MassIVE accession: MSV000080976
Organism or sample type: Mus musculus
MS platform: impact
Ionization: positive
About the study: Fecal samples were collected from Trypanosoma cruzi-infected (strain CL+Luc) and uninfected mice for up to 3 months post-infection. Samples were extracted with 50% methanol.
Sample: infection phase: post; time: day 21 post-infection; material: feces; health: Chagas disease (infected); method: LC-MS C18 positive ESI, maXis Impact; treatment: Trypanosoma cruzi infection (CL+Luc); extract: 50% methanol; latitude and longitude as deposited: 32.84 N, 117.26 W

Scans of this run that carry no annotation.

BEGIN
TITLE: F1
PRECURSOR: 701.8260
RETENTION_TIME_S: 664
|mass|Relative (%)|
|:-:|:-:|
|117.0966|100|
|175.1375|69|
|402.2631|77|
|438.2914|77|
|447.2957|90|
|460.3069|83|
|467.3112|79|
|621.4214|74|
|665.4475|83|
|679.4589|81|
END

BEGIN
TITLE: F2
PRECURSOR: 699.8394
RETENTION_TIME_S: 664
|mass|Relative (%)|
|:-:|:-:|
|117.0968|100|
|175.1389|86|
|447.2986|94|
|460.3068|75|
|491.3203|76|
|505.3359|82|
|621.4179|73|
|679.4603|86|
|696.8080|71|
|697.1447|84|
END

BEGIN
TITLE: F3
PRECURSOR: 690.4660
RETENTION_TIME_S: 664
|mass|Relative (%)|
|:-:|:-:|
|667.4591|100|
|667.7925|97|
|668.1282|67|
|668.4604|34|
|668.7969|12|
|686.8040|57|
|687.1395|69|
|687.4740|75|
|687.8068|32|
|688.4808|12|
END

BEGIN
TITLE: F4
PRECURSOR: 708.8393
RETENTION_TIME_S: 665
|mass|Relative (%)|
|:-:|:-:|
|99.0866|43|
|117.0973|100|
|157.1280|54|
|175.1385|75|
|233.1786|51|
|389.2559|42|
|447.2987|48|
|505.3358|50|
|621.4166|43|
|667.7916|43|
END

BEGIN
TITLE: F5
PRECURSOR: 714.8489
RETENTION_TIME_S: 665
|mass|Relative (%)|
|:-:|:-:|
|117.0967|100|
|175.1377|77|
|419.2651|64|
|438.2907|68|
|447.2939|90|
|453.2955|64|
|505.3358|68|
|621.4200|71|
|679.4607|71|
|709.4719|72|
END

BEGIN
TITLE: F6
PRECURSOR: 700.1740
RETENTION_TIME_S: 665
|mass|Relative (%)|
|:-:|:-:|
|117.0966|100|
|175.1376|94|
|375.2403|72|
|431.2823|85|
|438.2894|77|
|447.2949|90|
|563.3779|76|
|607.4026|73|
|621.4178|75|
|679.4603|88|
END

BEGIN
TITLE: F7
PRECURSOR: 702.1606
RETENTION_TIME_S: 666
|mass|Relative (%)|
|:-:|:-:|
|117.0964|82|
|175.1385|82|
|389.2540|89|
|431.2834|100|
|438.2921|94|
|447.2958|93|
|460.3041|86|
|505.3344|83|
|563.3766|95|
|679.4593|92|
END

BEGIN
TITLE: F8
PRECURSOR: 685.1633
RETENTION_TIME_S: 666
|mass|Relative (%)|
|:-:|:-:|
|447.2932|21|
|505.3374|17|
|621.4181|17|
|667.7911|16|
|679.4626|19|
|682.1347|82|
|682.2039|24|
|682.4643|100|
|682.8011|58|
|683.1348|26|
END

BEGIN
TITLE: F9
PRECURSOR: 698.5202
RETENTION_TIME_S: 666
|mass|Relative (%)|
|:-:|:-:|
|117.0967|90|
|175.1374|80|
|431.2821|69|
|438.2935|77|
|447.2957|100|
|460.3051|69|
|505.3360|75|
|549.3629|70|
|621.4185|79|
|679.4623|76|
END

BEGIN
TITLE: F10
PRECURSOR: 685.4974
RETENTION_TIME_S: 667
|mass|Relative (%)|
|:-:|:-:|
|117.0963|37|
|438.2886|36|
|447.2946|53|
|467.3102|36|
|505.3370|45|
|621.4208|45|
|679.4623|40|
|682.1334|59|
|682.4649|100|
|682.8008|52|
END

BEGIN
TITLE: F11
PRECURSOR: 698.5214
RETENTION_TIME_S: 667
|mass|Relative (%)|
|:-:|:-:|
|117.0963|91|
|175.1374|80|
|431.2845|87|
|433.2797|82|
|447.2955|100|
|460.3038|81|
|489.3226|84|
|505.3356|79|
|621.4196|88|
|679.4597|94|
END

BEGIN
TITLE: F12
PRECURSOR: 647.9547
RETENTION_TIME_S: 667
|mass|Relative (%)|
|:-:|:-:|
|117.0956|70|
|175.1371|71|
|446.2911|70|
|461.2921|69|
|475.3087|97|
|505.3253|100|
|526.3380|70|
|644.6981|92|
|644.9340|85|
|645.1726|73|
END

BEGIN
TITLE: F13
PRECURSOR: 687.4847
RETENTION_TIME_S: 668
|mass|Relative (%)|
|:-:|:-:|
|380.2483|72|
|409.2693|100|
|438.2890|81|
|447.2945|90|
|467.3123|78|
|505.3368|72|
|563.3773|71|
|667.4592|75|
|667.7920|82|
|679.4609|90|
END

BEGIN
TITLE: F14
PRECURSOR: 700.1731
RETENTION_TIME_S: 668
|mass|Relative (%)|
|:-:|:-:|
|117.0961|100|
|175.1382|88|
|431.2822|87|
|433.2799|85|
|447.2969|90|
|460.3037|80|
|505.3376|88|
|563.3771|79|
|621.4194|82|
|679.4609|85|
END

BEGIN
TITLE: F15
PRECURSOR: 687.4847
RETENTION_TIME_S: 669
|mass|Relative (%)|
|:-:|:-:|
|380.2497|69|
|389.2548|61|
|409.2685|76|
|438.2909|82|
|447.2938|100|
|467.3121|91|
|505.3388|71|
|563.3782|63|
|621.4200|72|
|679.4639|80|
END

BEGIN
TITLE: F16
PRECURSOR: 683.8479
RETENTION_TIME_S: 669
|mass|Relative (%)|
|:-:|:-:|
|117.0969|61|
|389.2539|77|
|409.2697|65|
|438.2904|76|
|447.2950|100|
|467.3118|69|
|505.3370|72|
|563.3792|70|
|621.4221|62|
|679.4637|95|
END

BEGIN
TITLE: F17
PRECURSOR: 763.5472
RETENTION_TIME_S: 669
|mass|Relative (%)|
|:-:|:-:|
|99.0867|59|
|117.0965|99|
|157.1272|82|
|175.1377|100|
|497.3250|51|
|563.3763|65|
|621.4199|50|
|623.4012|54|
|679.4625|54|
|737.5046|49|
END

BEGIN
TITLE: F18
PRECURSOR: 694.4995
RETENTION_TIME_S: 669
|mass|Relative (%)|
|:-:|:-:|
|117.0965|79|
|157.1280|54|
|175.1382|100|
|389.2514|55|
|433.2787|63|
|447.2948|58|
|491.3209|54|
|505.3342|61|
|563.3774|55|
|621.4172|52|
END

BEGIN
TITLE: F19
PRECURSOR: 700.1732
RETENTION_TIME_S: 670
|mass|Relative (%)|
|:-:|:-:|
|117.0969|97|
|431.2847|77|
|433.2813|77|
|447.2971|100|
|491.3234|73|
|505.3375|77|
|563.3802|79|
|621.4226|78|
|665.4481|82|
|679.4653|82|
END

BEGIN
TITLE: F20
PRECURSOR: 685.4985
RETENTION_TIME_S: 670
|mass|Relative (%)|
|:-:|:-:|
|389.2552|64|
|409.2714|64|
|438.2931|73|
|447.2964|100|
|467.3126|72|
|496.3336|63|
|505.3382|94|
|563.3804|79|
|621.4214|89|
|679.4639|93|
END

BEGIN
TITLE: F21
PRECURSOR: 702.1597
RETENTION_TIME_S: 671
|mass|Relative (%)|
|:-:|:-:|
|117.0973|7|
|402.2635|6|
|409.2719|7|
|431.2840|7|
|433.2803|6|
|447.2952|6|
|460.3055|7|
|489.3251|8|
|679.4639|6|
|702.1522|100|
END

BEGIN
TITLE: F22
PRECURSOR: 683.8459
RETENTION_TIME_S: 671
|mass|Relative (%)|
|:-:|:-:|
|389.2543|77|
|409.2715|69|
|438.2927|77|
|447.2970|100|
|467.3138|74|
|496.3341|56|
|505.3385|89|
|563.3804|76|
|621.4235|86|
|679.4627|84|
END

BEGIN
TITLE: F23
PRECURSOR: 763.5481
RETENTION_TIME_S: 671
|mass|Relative (%)|
|:-:|:-:|
|99.0873|60|
|117.0975|82|
|157.1281|59|
|175.1380|100|
|439.2844|61|
|447.2964|67|
|505.3386|76|
|563.3771|66|
|679.4620|79|
|737.5030|65|
END

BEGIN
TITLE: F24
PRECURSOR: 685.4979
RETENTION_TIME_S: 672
|mass|Relative (%)|
|:-:|:-:|
|117.0968|58|
|389.2554|74|
|409.2715|67|
|438.2922|63|
|447.2962|100|
|467.3132|60|
|505.3375|79|
|563.3792|74|
|621.4203|80|
|679.4635|95|
END

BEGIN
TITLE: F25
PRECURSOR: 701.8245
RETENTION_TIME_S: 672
|mass|Relative (%)|
|:-:|:-:|
|389.2541|4|
|431.2828|6|
|433.2813|5|
|438.2901|4|
|447.2942|5|
|460.3054|4|
|467.3133|5|
|489.3248|5|
|679.4650|5|
|701.8159|100|
END

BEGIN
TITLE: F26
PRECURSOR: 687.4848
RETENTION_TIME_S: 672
|mass|Relative (%)|
|:-:|:-:|
|389.2537|12|
|409.2701|12|
|438.2915|12|
|447.2960|13|
|467.3123|13|
|505.3368|11|
|563.3791|10|
|621.4205|12|
|679.4623|13|
|687.4748|100|
END

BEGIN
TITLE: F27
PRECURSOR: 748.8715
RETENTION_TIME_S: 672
|mass|Relative (%)|
|:-:|:-:|
|117.0973|100|
|175.1386|100|
|233.1795|61|
|438.2923|60|
|447.2969|59|
|505.3381|68|
|621.4224|67|
|679.4632|65|
|695.4601|60|
|737.5057|61|
END

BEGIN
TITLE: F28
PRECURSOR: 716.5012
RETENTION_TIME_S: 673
|mass|Relative (%)|
|:-:|:-:|
|117.0967|7|
|424.2774|6|
|447.2932|5|
|482.3182|5|
|621.4185|6|
|709.4721|6|
|714.2346|5|
|714.4855|6|
|714.7323|7|
|716.4906|100|
END

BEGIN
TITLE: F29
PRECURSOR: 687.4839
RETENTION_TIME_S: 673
|mass|Relative (%)|
|:-:|:-:|
|389.2538|10|
|409.2706|13|
|438.2920|14|
|447.2959|15|
|467.3126|12|
|505.3368|12|
|563.3790|10|
|621.4198|11|
|679.4615|14|
|687.4744|100|
END

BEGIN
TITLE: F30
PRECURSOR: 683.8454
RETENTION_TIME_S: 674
|mass|Relative (%)|
|:-:|:-:|
|389.2545|80|
|409.2704|66|
|438.2913|87|
|447.2947|100|
|467.3121|75|
|496.3336|67|
|505.3375|80|
|563.3784|79|
|621.4211|79|
|679.4618|83|
END

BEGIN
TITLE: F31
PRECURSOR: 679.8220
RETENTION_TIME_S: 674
|mass|Relative (%)|
|:-:|:-:|
|117.0973|76|
|175.1379|74|
|389.2544|71|
|409.2703|46|
|438.2938|58|
|447.2972|100|
|467.3106|58|
|505.3381|99|
|563.3779|77|
|621.4229|71|
END

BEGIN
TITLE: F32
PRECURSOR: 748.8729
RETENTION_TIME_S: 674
|mass|Relative (%)|
|:-:|:-:|
|117.0967|100|
|175.1379|92|
|447.2950|82|
|467.3129|59|
|475.3110|60|
|505.3363|89|
|563.3765|63|
|621.4222|71|
|679.4613|61|
|737.5042|65|
END

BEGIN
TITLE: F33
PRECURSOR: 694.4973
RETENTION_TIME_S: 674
|mass|Relative (%)|
|:-:|:-:|
|117.0977|100|
|157.1273|51|
|175.1395|72|
|389.2545|58|
|433.2805|62|
|447.2962|65|
|460.3047|56|
|491.3224|52|
|621.4212|57|
|692.4707|100|
END

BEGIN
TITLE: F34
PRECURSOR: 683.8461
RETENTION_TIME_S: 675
|mass|Relative (%)|
|:-:|:-:|
|389.2542|79|
|409.2710|75|
|438.2913|88|
|447.2959|100|
|467.3122|83|
|496.3329|68|
|505.3368|89|
|563.3778|82|
|621.4198|89|
|679.4616|97|
END

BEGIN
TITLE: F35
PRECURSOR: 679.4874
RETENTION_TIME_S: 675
|mass|Relative (%)|
|:-:|:-:|
|117.0965|80|
|175.1380|69|
|389.2542|62|
|409.2723|54|
|438.2914|52|
|447.2958|100|
|467.3131|52|
|505.3381|86|
|563.3780|76|
|621.4211|68|
END

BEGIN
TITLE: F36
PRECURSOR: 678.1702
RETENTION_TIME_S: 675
|mass|Relative (%)|
|:-:|:-:|
|117.0964|72|
|175.1386|51|
|389.2540|79|
|409.2727|73|
|438.2906|68|
|447.2970|100|
|467.3137|69|
|496.3334|53|
|505.3358|73|
|563.3792|47|
END

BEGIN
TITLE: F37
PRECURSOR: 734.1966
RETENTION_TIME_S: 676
|mass|Relative (%)|
|:-:|:-:|
|117.0965|98|
|175.1384|78|
|233.1810|69|
|419.2639|68|
|505.3357|74|
|563.3796|67|
|679.4622|67|
|686.8055|100|
|687.1365|84|
|687.4765|67|
END

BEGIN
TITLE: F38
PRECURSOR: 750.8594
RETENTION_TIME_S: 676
|mass|Relative (%)|
|:-:|:-:|
|409.2695|6|
|438.2928|7|
|446.2905|7|
|447.2944|8|
|475.3102|8|
|496.3327|6|
|504.3283|7|
|563.3774|6|
|737.5043|7|
|750.8484|100|
END

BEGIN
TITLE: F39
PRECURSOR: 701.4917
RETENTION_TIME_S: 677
|mass|Relative (%)|
|:-:|:-:|
|117.0969|9|
|402.2644|6|
|438.2915|6|
|447.2993|7|
|467.3117|6|
|489.3225|6|
|491.3178|5|
|505.3354|6|
|679.4610|7|
|701.4812|100|
END

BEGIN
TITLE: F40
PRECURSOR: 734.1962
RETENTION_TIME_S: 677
|mass|Relative (%)|
|:-:|:-:|
|117.0965|100|
|175.1387|100|
|409.2725|65|
|447.2955|75|
|453.2950|69|
|477.3054|74|
|482.3163|71|
|505.3371|82|
|679.4597|67|
|687.1416|81|
END

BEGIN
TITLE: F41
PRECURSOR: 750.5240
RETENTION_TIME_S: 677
|mass|Relative (%)|
|:-:|:-:|
|409.2711|5|
|446.2892|5|
|447.2954|5|
|467.3135|5|
|504.3282|6|
|505.3382|5|
|562.3730|5|
|621.4203|5|
|679.4615|5|
|750.5142|100|
END

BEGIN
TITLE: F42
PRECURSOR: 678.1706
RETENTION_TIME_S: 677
|mass|Relative (%)|
|:-:|:-:|
|117.0969|75|
|175.1383|77|
|380.2492|71|
|389.2546|79|
|409.2722|82|
|438.2913|98|
|447.2956|90|
|467.3131|100|
|505.3379|96|
|674.7025|81|
END

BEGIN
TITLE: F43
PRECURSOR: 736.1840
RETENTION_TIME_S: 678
|mass|Relative (%)|
|:-:|:-:|
|117.0966|9|
|395.2563|7|
|409.2704|7|
|424.2764|7|
|438.2934|8|
|447.2948|9|
|453.2972|10|
|482.3170|7|
|621.4225|7|
|736.1740|100|
END

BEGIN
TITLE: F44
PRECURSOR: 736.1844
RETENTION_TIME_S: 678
|mass|Relative (%)|
|:-:|:-:|
|117.0966|90|
|409.2708|86|
|424.2746|96|
|438.2915|95|
|447.2970|80|
|453.2957|86|
|482.3179|100|
|496.3346|90|
|511.3406|78|
|687.1415|87|
END

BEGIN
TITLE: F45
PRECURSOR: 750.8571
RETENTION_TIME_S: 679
|mass|Relative (%)|
|:-:|:-:|
|117.0970|7|
|388.2461|7|
|438.2899|6|
|447.2975|8|
|475.3097|7|
|504.3338|7|
|505.3362|7|
|533.3536|8|
|621.4196|7|
|750.8486|100|
END

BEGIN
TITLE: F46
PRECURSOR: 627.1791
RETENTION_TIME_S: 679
|mass|Relative (%)|
|:-:|:-:|
|409.2683|5|
|447.2923|4|
|496.3338|5|
|496.8362|4|
|505.3246|6|
|525.3532|6|
|554.3787|4|
|563.3751|5|
|621.4152|4|
|627.1708|100|
END

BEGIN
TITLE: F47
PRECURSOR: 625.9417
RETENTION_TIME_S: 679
|mass|Relative (%)|
|:-:|:-:|
|349.1869|84|
|389.2510|87|
|409.2687|100|
|409.7740|84|
|438.2924|87|
|467.3118|89|
|476.3008|76|
|489.3273|76|
|505.3188|92|
|621.4194|76|
END

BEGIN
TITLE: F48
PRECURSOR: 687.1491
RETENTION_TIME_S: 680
|mass|Relative (%)|
|:-:|:-:|
|389.2530|76|
|409.2696|82|
|438.2903|96|
|447.2952|95|
|467.3106|80|
|496.3321|64|
|505.3361|83|
|563.3770|79|
|621.4191|81|
|679.4599|100|
END

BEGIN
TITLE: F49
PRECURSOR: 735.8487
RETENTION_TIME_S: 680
|mass|Relative (%)|
|:-:|:-:|
|117.0964|85|
|175.1374|78|
|389.2536|74|
|424.2756|100|
|447.2961|94|
|453.2951|94|
|467.3116|73|
|482.3158|100|
|505.3358|85|
|679.4620|73|
END

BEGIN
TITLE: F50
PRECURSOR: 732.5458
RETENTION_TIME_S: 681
|mass|Relative (%)|
|:-:|:-:|
|117.0968|82|
|175.1381|87|
|395.2550|83|
|447.2957|82|
|453.2971|100|
|482.3159|84|
|505.3360|73|
|511.3385|76|
|563.3750|72|
|679.4620|73|
END

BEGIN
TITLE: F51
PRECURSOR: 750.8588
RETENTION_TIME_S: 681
|mass|Relative (%)|
|:-:|:-:|
|117.0977|78|
|175.1383|66|
|417.2657|60|
|438.2902|75|
|447.2938|100|
|467.3122|67|
|475.3086|67|
|563.3790|69|
|621.4164|63|
|737.5015|77|
END

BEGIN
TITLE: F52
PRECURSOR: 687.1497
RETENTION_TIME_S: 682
|mass|Relative (%)|
|:-:|:-:|
|389.2535|72|
|409.2687|88|
|438.2912|86|
|447.2952|94|
|467.3110|78|
|496.3320|70|
|505.3351|78|
|563.3786|76|
|621.4198|84|
|679.4604|100|
END

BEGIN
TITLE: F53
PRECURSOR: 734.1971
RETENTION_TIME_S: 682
|mass|Relative (%)|
|:-:|:-:|
|117.0962|100|
|175.1370|74|
|419.2672|70|
|424.2740|73|
|447.2942|78|
|482.3171|83|
|505.3372|71|
|563.3779|70|
|679.4637|70|
|709.4684|80|
END

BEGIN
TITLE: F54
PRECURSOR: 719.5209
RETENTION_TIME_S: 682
|mass|Relative (%)|
|:-:|:-:|
|117.0962|100|
|175.1381|64|
|389.2519|65|
|402.2612|65|
|431.2813|71|
|438.2899|68|
|447.2972|64|
|467.3113|70|
|505.3344|78|
|679.4619|75|
END

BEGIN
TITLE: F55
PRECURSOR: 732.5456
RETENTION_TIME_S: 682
|mass|Relative (%)|
|:-:|:-:|
|117.0969|98|
|175.1370|100|
|419.2638|88|
|424.2754|96|
|438.2899|97|
|453.2967|100|
|482.3148|95|
|511.3354|88|
|679.4606|99|
|709.4720|90|
END

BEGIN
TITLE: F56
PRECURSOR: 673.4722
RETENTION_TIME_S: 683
|mass|Relative (%)|
|:-:|:-:|
|99.0863|38|
|117.0972|100|
|133.0910|38|
|175.1376|65|
|233.1791|42|
|447.2936|41|
|505.3345|52|
|563.3764|72|
|621.4119|55|
|670.4458|40|
END

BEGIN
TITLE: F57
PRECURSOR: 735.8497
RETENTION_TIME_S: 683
|mass|Relative (%)|
|:-:|:-:|
|117.0957|71|
|389.2554|71|
|395.2563|68|
|424.2770|85|
|438.2910|70|
|447.2959|76|
|453.2963|100|
|482.3177|79|
|511.3385|74|
|679.4601|70|
END

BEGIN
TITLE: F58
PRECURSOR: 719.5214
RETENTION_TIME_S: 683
|mass|Relative (%)|
|:-:|:-:|
|117.0970|100|
|175.1377|76|
|389.2517|66|
|402.2632|65|
|431.2809|71|
|433.2796|68|
|447.2959|88|
|460.3052|67|
|467.3112|78|
|679.4641|91|
END

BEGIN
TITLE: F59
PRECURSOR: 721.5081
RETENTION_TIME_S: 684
|mass|Relative (%)|
|:-:|:-:|
|117.0968|99|
|175.1382|87|
|389.2534|91|
|402.2606|84|
|431.2827|100|
|438.2893|95|
|447.2950|87|
|460.3071|89|
|489.3257|87|
|505.3361|92|
END

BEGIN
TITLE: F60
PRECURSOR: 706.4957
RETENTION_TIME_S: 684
|mass|Relative (%)|
|:-:|:-:|
|409.2707|11|
|438.2914|11|
|447.2958|12|
|467.3131|9|
|505.3361|8|
|679.4613|9|
|686.8062|29|
|687.1393|29|
|687.4746|16|
|706.4874|100|
END

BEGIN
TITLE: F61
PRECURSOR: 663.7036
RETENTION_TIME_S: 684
|mass|Relative (%)|
|:-:|:-:|
|89.0666|100|
|99.0869|91|
|115.0818|99|
|117.0953|86|
|133.0919|97|
|177.1170|99|
|417.2679|83|
|446.2897|85|
|453.2972|86|
|562.3685|87|
END

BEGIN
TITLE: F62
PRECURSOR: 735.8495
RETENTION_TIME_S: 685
|mass|Relative (%)|
|:-:|:-:|
|117.0962|100|
|409.2711|61|
|424.2751|83|
|438.2907|64|
|447.2929|60|
|453.2974|66|
|467.3110|68|
|482.3176|74|
|505.3372|60|
|511.3365|64|
END

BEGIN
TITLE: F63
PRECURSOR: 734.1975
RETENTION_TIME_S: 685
|mass|Relative (%)|
|:-:|:-:|
|117.0970|100|
|175.1377|92|
|389.2540|64|
|395.2548|75|
|419.2635|67|
|424.2743|85|
|438.2890|78|
|447.2932|71|
|482.3170|77|
|679.4597|76|
END

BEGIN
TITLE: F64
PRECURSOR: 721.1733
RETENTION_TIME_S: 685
|mass|Relative (%)|
|:-:|:-:|
|117.0960|74|
|431.2817|68|
|433.2792|71|
|438.2896|73|
|447.2950|85|
|460.3030|100|
|467.3109|74|
|505.3369|81|
|665.4436|69|
|679.4613|75|
END

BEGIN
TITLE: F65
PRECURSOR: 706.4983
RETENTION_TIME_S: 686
|mass|Relative (%)|
|:-:|:-:|
|409.2699|81|
|438.2915|100|
|447.2937|93|
|467.3105|83|
|496.3316|83|
|505.3355|75|
|563.3777|74|
|679.4614|96|
|686.8028|88|
|687.1412|91|
END

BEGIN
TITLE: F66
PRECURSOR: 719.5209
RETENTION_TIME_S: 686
|mass|Relative (%)|
|:-:|:-:|
|117.0969|100|
|175.1378|80|
|389.2540|67|
|409.2694|73|
|438.2914|74|
|447.2951|81|
|460.3027|81|
|505.3366|83|
|621.4202|74|
|679.4617|70|
END

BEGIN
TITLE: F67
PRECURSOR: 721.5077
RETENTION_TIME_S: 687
|mass|Relative (%)|
|:-:|:-:|
|117.0966|74|
|402.2632|69|
|409.2680|79|
|431.2833|96|
|438.2903|86|
|447.2921|72|
|460.3022|100|
|467.3127|72|
|489.3224|68|
|679.4594|68|
END

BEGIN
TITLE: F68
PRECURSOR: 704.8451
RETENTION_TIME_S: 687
|mass|Relative (%)|
|:-:|:-:|
|389.2537|75|
|409.2700|81|
|438.2896|83|
|447.2937|100|
|467.3105|89|
|496.3317|69|
|505.3372|83|
|563.3762|74|
|621.4186|76|
|679.4603|79|
END

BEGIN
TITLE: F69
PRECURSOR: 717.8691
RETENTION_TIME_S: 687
|mass|Relative (%)|
|:-:|:-:|
|117.0967|100|
|402.2627|81|
|409.2696|82|
|433.2788|85|
|438.2910|92|
|447.2955|90|
|460.3027|86|
|489.3219|90|
|491.3191|82|
|563.3769|80|
END

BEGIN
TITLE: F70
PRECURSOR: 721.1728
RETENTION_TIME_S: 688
|mass|Relative (%)|
|:-:|:-:|
|117.0963|88|
|380.2486|78|
|431.2814|87|
|433.2789|85|
|438.2899|84|
|447.2944|100|
|460.3038|89|
|489.3232|86|
|496.3324|83|
|679.4600|91|
END

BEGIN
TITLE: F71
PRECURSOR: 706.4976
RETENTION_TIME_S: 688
|mass|Relative (%)|
|:-:|:-:|
|380.2500|72|
|389.2537|73|
|409.2702|81|
|438.2906|99|
|447.2948|99|
|467.3115|100|
|496.3320|85|
|505.3366|82|
|621.4212|81|
|679.4594|89|
END

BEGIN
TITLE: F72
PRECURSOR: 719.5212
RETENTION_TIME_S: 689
|mass|Relative (%)|
|:-:|:-:|
|117.0960|89|
|402.2627|91|
|409.2693|94|
|431.2827|87|
|438.2920|100|
|447.2951|86|
|460.3040|90|
|467.3089|87|
|489.3230|85|
|679.4605|94|
END

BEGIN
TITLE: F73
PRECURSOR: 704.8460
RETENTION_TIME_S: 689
|mass|Relative (%)|
|:-:|:-:|
|389.2534|66|
|409.2692|73|
|438.2902|87|
|447.2953|100|
|467.3120|70|
|496.3329|72|
|505.3361|84|
|563.3776|79|
|621.4186|79|
|679.4604|88|
END

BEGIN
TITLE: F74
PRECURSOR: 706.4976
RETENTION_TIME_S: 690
|mass|Relative (%)|
|:-:|:-:|
|380.2495|67|
|389.2541|67|
|409.2705|86|
|438.2916|91|
|447.2955|100|
|467.3118|89|
|496.3326|75|
|505.3358|72|
|621.4195|82|
|679.4616|88|
END

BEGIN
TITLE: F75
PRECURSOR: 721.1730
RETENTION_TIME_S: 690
|mass|Relative (%)|
|:-:|:-:|
|117.0965|4|
|402.2626|4|
|409.2707|4|
|431.2834|5|
|433.2794|4|
|438.2926|4|
|447.2962|5|
|460.3034|4|
|489.3241|5|
|721.1625|100|
END

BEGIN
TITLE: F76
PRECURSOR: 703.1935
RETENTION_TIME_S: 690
|mass|Relative (%)|
|:-:|:-:|
|117.0963|68|
|409.2707|79|
|438.2914|100|
|447.2961|90|
|467.3116|88|
|496.3324|67|
|505.3361|77|
|563.3795|64|
|621.4210|76|
|679.4615|92|
END

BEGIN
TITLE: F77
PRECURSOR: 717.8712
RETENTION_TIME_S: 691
|mass|Relative (%)|
|:-:|:-:|
|117.0967|100|
|389.2525|76|
|431.2834|88|
|433.2819|87|
|438.2906|80|
|447.2961|86|
|460.3042|97|
|467.3116|89|
|489.3243|83|
|679.4628|78|
END

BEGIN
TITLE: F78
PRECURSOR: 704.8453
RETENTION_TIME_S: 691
|mass|Relative (%)|
|:-:|:-:|
|389.2560|73|
|409.2719|78|
|438.2920|90|
|447.2970|100|
|467.3124|86|
|496.3331|76|
|505.3381|92|
|563.3803|82|
|621.4225|77|
|679.4630|91|
END

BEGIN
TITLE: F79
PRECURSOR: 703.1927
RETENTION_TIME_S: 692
|mass|Relative (%)|
|:-:|:-:|
|389.2553|72|
|409.2716|85|
|438.2925|100|
|447.2978|87|
|467.3132|90|
|496.3343|76|
|505.3378|73|
|563.3794|71|
|621.4213|78|
|679.4630|94|
END

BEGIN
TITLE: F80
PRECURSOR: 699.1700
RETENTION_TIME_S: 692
|mass|Relative (%)|
|:-:|:-:|
|117.0974|76|
|175.1379|73|
|389.2546|72|
|409.2710|70|
|438.2932|66|
|447.2969|100|
|467.3136|61|
|505.3367|73|
|621.4201|68|
|679.4634|61|
END

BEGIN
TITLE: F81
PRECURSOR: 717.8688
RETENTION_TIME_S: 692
|mass|Relative (%)|
|:-:|:-:|
|431.2838|81|
|433.2801|77|
|438.2914|82|
|447.2981|75|
|460.3062|100|
|467.3141|84|
|489.3261|90|
|496.3331|69|
|518.3463|82|
|679.4649|71|
END

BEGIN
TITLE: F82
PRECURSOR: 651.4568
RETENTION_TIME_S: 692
|mass|Relative (%)|
|:-:|:-:|
|409.2718|100|
|438.2936|66|
|447.2870|68|
|467.3129|70|
|468.2991|64|
|496.3279|73|
|525.3487|64|
|554.8775|71|
|583.3975|69|
|651.4496|84|
END

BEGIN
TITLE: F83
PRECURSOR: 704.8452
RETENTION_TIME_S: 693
|mass|Relative (%)|
|:-:|:-:|
|389.2549|72|
|409.2714|82|
|438.2927|92|
|447.2967|100|
|467.3130|86|
|496.3340|77|
|505.3374|86|
|563.3794|81|
|621.4203|90|
|679.4630|94|
END

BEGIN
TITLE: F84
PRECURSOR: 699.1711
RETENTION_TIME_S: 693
|mass|Relative (%)|
|:-:|:-:|
|117.0970|72|
|175.1376|63|
|389.2545|71|
|409.2706|55|
|438.2914|73|
|447.2962|100|
|505.3382|76|
|563.3802|71|
|621.4225|76|
|679.4624|65|
END

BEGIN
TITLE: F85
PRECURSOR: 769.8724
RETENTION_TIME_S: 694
|mass|Relative (%)|
|:-:|:-:|
|117.0960|5|
|157.1282|4|
|409.2742|4|
|446.2893|4|
|447.2966|4|
|475.3105|5|
|504.3340|5|
|505.3334|5|
|737.5016|5|
|769.8624|100|
END

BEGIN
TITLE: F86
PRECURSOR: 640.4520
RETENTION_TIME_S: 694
|mass|Relative (%)|
|:-:|:-:|
|117.0965|100|
|453.2950|97|
|460.3075|76|
|496.3329|84|
|505.3306|67|
|511.8390|69|
|518.3489|75|
|525.3524|84|
|547.3647|73|
|554.3776|68|
END

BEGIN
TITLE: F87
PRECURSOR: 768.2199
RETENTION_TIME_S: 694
|mass|Relative (%)|
|:-:|:-:|
|117.0972|88|
|157.1280|74|
|409.2682|70|
|446.2915|100|
|463.2929|74|
|475.3128|71|
|504.3328|78|
|505.3359|79|
|679.4620|86|
|737.5056|76|
END

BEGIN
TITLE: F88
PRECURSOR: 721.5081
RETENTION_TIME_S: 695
|mass|Relative (%)|
|:-:|:-:|
|117.0962|82|
|402.2628|88|
|409.2693|81|
|431.2832|91|
|438.2918|93|
|460.3041|78|
|467.3116|95|
|489.3235|100|
|496.3332|88|
|679.4600|74|
END

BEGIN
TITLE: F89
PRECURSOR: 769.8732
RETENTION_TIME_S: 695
|mass|Relative (%)|
|:-:|:-:|
|117.0968|99|
|409.2700|82|
|417.2689|79|
|438.2890|76|
|446.2889|78|
|447.2917|81|
|467.3116|72|
|475.3109|100|
|504.3315|100|
|505.3365|72|
END

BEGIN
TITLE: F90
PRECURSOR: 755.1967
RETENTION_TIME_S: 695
|mass|Relative (%)|
|:-:|:-:|
|419.2661|52|
|424.2733|80|
|438.2919|68|
|453.2966|77|
|482.3167|76|
|679.4597|65|
|706.1516|84|
|706.4876|100|
|706.8219|66|
|737.5009|55|
END

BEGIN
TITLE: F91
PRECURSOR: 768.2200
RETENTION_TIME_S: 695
|mass|Relative (%)|
|:-:|:-:|
|117.0969|100|
|157.1272|72|
|175.1378|89|
|388.2466|77|
|446.2883|81|
|447.2968|88|
|505.3367|73|
|533.3516|84|
|562.3705|74|
|737.5065|88|
END

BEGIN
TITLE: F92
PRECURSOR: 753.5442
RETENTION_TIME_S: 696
|mass|Relative (%)|
|:-:|:-:|
|117.0964|74|
|175.1374|51|
|419.2633|54|
|424.2760|56|
|438.2883|52|
|447.2952|58|
|482.3165|55|
|706.1520|66|
|706.4872|100|
|706.8180|61|
END

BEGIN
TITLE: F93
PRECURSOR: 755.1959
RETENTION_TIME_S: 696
|mass|Relative (%)|
|:-:|:-:|
|117.0964|64|
|409.2704|67|
|424.2752|71|
|453.2962|73|
|467.3112|66|
|482.3184|77|
|511.3377|68|
|706.1520|98|
|706.4875|100|
|706.8203|62|
END

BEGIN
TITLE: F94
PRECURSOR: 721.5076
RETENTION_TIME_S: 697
|mass|Relative (%)|
|:-:|:-:|
|117.0977|10|
|409.2701|9|
|431.2856|7|
|438.2902|10|
|467.3136|7|
|489.3236|8|
|496.3313|9|
|621.4182|10|
|679.4630|9|
|721.4974|100|
END

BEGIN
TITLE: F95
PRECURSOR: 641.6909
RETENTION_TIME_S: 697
|mass|Relative (%)|
|:-:|:-:|
|380.2517|5|
|409.2674|6|
|438.2895|5|
|447.2902|6|
|467.3163|5|
|467.8193|5|
|496.3349|6|
|505.3247|6|
|554.3740|6|
|641.6814|100|
END

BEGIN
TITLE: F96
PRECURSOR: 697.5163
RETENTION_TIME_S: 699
|mass|Relative (%)|
|:-:|:-:|
|117.0970|81|
|175.1395|70|
|380.2494|66|
|389.2575|87|
|409.2706|83|
|438.2916|97|
|447.2960|100|
|467.3099|85|
|496.3308|68|
|505.3367|77|
END

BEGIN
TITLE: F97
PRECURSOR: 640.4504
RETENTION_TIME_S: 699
|mass|Relative (%)|
|:-:|:-:|
|380.2523|67|
|409.2676|78|
|438.2910|96|
|467.3121|75|
|496.3346|100|
|525.3556|79|
|534.3456|70|
|563.3680|68|
|583.3911|72|
|621.4053|76|
END

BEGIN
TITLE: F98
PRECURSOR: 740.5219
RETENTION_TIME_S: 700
|mass|Relative (%)|
|:-:|:-:|
|117.0970|74|
|409.2708|67|
|438.2910|100|
|447.2956|64|
|460.3020|60|
|489.3239|76|
|496.3353|65|
|518.3453|56|
|679.4612|63|
|737.5018|68|
END

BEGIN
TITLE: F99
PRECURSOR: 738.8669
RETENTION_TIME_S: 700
|mass|Relative (%)|
|:-:|:-:|
|117.0967|74|
|175.1370|84|
|409.2718|70|
|431.2858|80|
|438.2947|83|
|447.2957|100|
|467.3114|95|
|489.3214|72|
|496.3326|74|
|505.3390|72|
END

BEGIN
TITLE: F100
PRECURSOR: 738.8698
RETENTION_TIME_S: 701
|mass|Relative (%)|
|:-:|:-:|
|117.0956|100|
|175.1379|62|
|409.2711|58|
|431.2821|71|
|438.2903|64|
|447.2958|75|
|460.3041|66|
|467.3119|57|
|489.3242|54|
|679.4628|53|
END

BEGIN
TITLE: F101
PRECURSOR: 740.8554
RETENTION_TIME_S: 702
|mass|Relative (%)|
|:-:|:-:|
|402.2625|91|
|409.2719|77|
|438.2920|100|
|460.3057|78|
|467.3115|88|
|489.3242|92|
|496.3321|82|
|518.3475|80|
|679.4593|76|
|737.4990|82|
END

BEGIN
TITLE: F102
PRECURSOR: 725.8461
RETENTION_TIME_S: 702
|mass|Relative (%)|
|:-:|:-:|
|380.2502|32|
|389.2537|41|
|438.2919|38|
|467.3104|38|
|496.3332|37|
|505.3358|37|
|621.4202|30|
|706.1509|100|
|706.4886|99|
|706.8246|58|
END

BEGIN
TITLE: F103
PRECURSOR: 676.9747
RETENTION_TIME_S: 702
|mass|Relative (%)|
|:-:|:-:|
|87.0494|62|
|117.0974|76|
|175.1387|100|
|447.2899|62|
|468.3016|68|
|475.3039|79|
|496.3282|61|
|511.3383|66|
|519.3346|63|
|562.3667|69|
END

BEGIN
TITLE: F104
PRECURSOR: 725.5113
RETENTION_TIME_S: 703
|mass|Relative (%)|
|:-:|:-:|
|409.2720|100|
|438.2910|88|
|447.2944|85|
|467.3118|99|
|496.3346|96|
|505.3360|87|
|525.3530|77|
|679.4601|83|
|706.1511|89|
|706.4895|100|
END

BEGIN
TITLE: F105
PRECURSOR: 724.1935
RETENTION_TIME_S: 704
|mass|Relative (%)|
|:-:|:-:|
|389.2545|71|
|409.2691|78|
|438.2905|68|
|447.2946|74|
|467.3106|77|
|505.3370|70|
|563.3782|70|
|621.4189|76|
|679.4592|85|
|721.1614|100|
END

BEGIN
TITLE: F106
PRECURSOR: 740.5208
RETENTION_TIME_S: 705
|mass|Relative (%)|
|:-:|:-:|
|409.2715|4|
|431.2848|5|
|438.2922|6|
|447.2960|4|
|460.3056|5|
|467.3112|5|
|489.3278|5|
|496.3332|5|
|737.5020|4|
|740.5107|100|
END

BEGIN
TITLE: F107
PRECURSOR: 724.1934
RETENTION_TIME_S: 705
|mass|Relative (%)|
|:-:|:-:|
|380.2512|64|
|389.2560|80|
|409.2691|76|
|438.2910|91|
|447.2968|100|
|467.3145|91|
|505.3366|80|
|563.3787|75|
|621.4205|72|
|679.4625|85|
END

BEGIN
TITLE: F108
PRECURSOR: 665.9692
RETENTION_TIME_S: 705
|mass|Relative (%)|
|:-:|:-:|
|117.0968|95|
|133.0926|51|
|175.1386|82|
|226.9568|65|
|438.2944|48|
|475.3093|48|
|482.3193|62|
|577.3786|52|
|663.4420|55|
|665.9615|100|
END

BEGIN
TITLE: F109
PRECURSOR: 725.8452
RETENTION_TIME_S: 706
|mass|Relative (%)|
|:-:|:-:|
|389.2545|7|
|409.2720|7|
|438.2916|10|
|447.2956|8|
|467.3128|7|
|496.3341|8|
|505.3398|6|
|525.3549|6|
|679.4645|7|
|725.8364|100|
END

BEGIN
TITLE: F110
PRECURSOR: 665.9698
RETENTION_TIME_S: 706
|mass|Relative (%)|
|:-:|:-:|
|117.0973|100|
|157.1265|61|
|175.1376|79|
|226.9569|59|
|424.2803|65|
|447.2966|65|
|482.3144|57|
|533.3532|61|
|555.3627|58|
|663.4413|77|
END

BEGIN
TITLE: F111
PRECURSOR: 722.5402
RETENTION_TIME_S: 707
|mass|Relative (%)|
|:-:|:-:|
|389.2563|70|
|409.2716|76|
|438.2927|100|
|447.2961|83|
|467.3128|94|
|496.3353|87|
|505.3389|79|
|525.3560|69|
|563.3796|73|
|679.4627|76|
END

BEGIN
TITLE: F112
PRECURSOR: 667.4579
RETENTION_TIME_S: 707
|mass|Relative (%)|
|:-:|:-:|
|117.0971|7|
|226.9568|5|
|409.2719|6|
|417.2642|5|
|438.2948|6|
|447.2926|6|
|467.3095|7|
|525.3560|5|
|563.3682|5|
|667.4500|100|
END

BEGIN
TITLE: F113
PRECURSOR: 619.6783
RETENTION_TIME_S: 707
|mass|Relative (%)|
|:-:|:-:|
|403.2525|76|
|409.2710|71|
|438.2958|100|
|467.3086|84|
|496.3334|64|
|519.3386|57|
|525.3597|55|
|563.3806|72|
|617.4086|95|
|617.9086|60|
END

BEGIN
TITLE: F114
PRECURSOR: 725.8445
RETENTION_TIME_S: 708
|mass|Relative (%)|
|:-:|:-:|
|389.2564|7|
|409.2714|8|
|438.2929|9|
|447.2957|8|
|467.3137|9|
|496.3337|8|
|525.3544|6|
|621.4201|6|
|679.4650|7|
|725.8361|100|
END

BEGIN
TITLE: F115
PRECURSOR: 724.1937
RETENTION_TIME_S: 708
|mass|Relative (%)|
|:-:|:-:|
|409.2715|85|
|438.2931|100|
|447.2970|86|
|467.3126|95|
|496.3341|95|
|505.3381|82|
|525.3553|71|
|563.3796|81|
|621.4216|73|
|679.4636|95|
END

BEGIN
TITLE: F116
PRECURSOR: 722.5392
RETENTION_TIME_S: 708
|mass|Relative (%)|
|:-:|:-:|
|117.0968|62|
|380.2503|63|
|389.2554|65|
|409.2699|65|
|438.2912|100|
|447.2970|70|
|467.3133|90|
|496.3345|70|
|505.3375|70|
|679.4631|70|
END

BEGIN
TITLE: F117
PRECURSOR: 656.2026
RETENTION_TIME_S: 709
|mass|Relative (%)|
|:-:|:-:|
|117.0973|5|
|175.1386|3|
|424.2758|4|
|439.2850|4|
|453.2935|4|
|475.3115|5|
|497.3182|4|
|504.3332|4|
|540.8661|3|
|656.1934|100|
END

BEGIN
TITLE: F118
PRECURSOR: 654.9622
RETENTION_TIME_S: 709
|mass|Relative (%)|
|:-:|:-:|
|117.0965|76|
|157.1272|99|
|417.2670|81|
|447.2906|74|
|475.3096|76|
|482.3201|90|
|511.3421|100|
|651.9448|93|
|652.4355|88|
|652.6986|77|
END
